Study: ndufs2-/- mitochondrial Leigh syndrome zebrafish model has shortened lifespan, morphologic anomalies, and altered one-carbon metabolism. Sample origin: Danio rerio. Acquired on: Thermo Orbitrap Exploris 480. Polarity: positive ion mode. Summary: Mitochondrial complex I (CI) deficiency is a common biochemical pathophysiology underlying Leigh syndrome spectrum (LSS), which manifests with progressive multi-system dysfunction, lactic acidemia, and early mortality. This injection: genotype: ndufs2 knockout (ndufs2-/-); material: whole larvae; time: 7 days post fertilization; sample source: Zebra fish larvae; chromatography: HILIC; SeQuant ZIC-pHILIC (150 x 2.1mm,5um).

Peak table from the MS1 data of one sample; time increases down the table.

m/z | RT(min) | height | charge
146.166 | 5.40 | 2.0e5 | -
184.181 | 5.40 | 1.1e5 | -
164.092 | 5.40 | 1.1e5 | -
361.046 | 5.40 | 1.1e5 | -
220.130 | 5.40 | 1.0e5 | -
167.090 | 5.43 | 1.3e6 | -
218.151 | 5.43 | 2.6e5 | -
140.068 | 5.43 | 2.6e5 | -
283.127 | 5.43 | 1.9e5 | -
260.161 | 5.43 | 1.8e5 | -
373.282 | 5.43 | 1.0e5 | -
378.072 | 5.43 | 9.5e4 | -
328.224 | 5.43 | 9.2e4 | -
156.043 | 5.45 | 1.9e6 | -
500.357 | 5.45 | 1.6e5 | -
184.057 | 5.45 | 1.4e5 | -
299.101 | 5.45 | 1.1e5 | -
210.051 | 5.47 | 6.2e5 | -
226.025 | 5.47 | 3.0e5 | -
186.113 | 5.47 | 1.4e5 | -
461.179 | 5.47 | 1.3e5 | -
1078.355 | 5.47 | 1.2e5 | -
270.059 | 5.47 | 1.2e5 | -
241.999 | 5.47 | 1.1e5 | -
193.155 | 5.50 | 1.0e6 | -
166.084 | 5.50 | 3.9e5 | -
166.084 | 5.50 | 3.6e5 | -
313.053 | 5.50 | 1.7e5 | -
166.082 | 5.50 | 1.5e5 | -
246.145 | 5.50 | 1.1e5 | -
134.027 | 5.50 | 7.6e4 | -
166.085 | 5.52 | 7.8e5 | -
166.089 | 5.52 | 6.2e5 | -
131.049 | 5.52 | 3.8e5 | -
172.097 | 5.52 | 2.4e5 | -
248.077 | 5.52 | 1.2e5 | -
320.208 | 5.52 | 7.5e4 | -
258.151 | 5.55 | 1.9e6 | -
262.166 | 5.55 | 1.4e6 | 1
291.071 | 5.55 | 1.3e6 | -
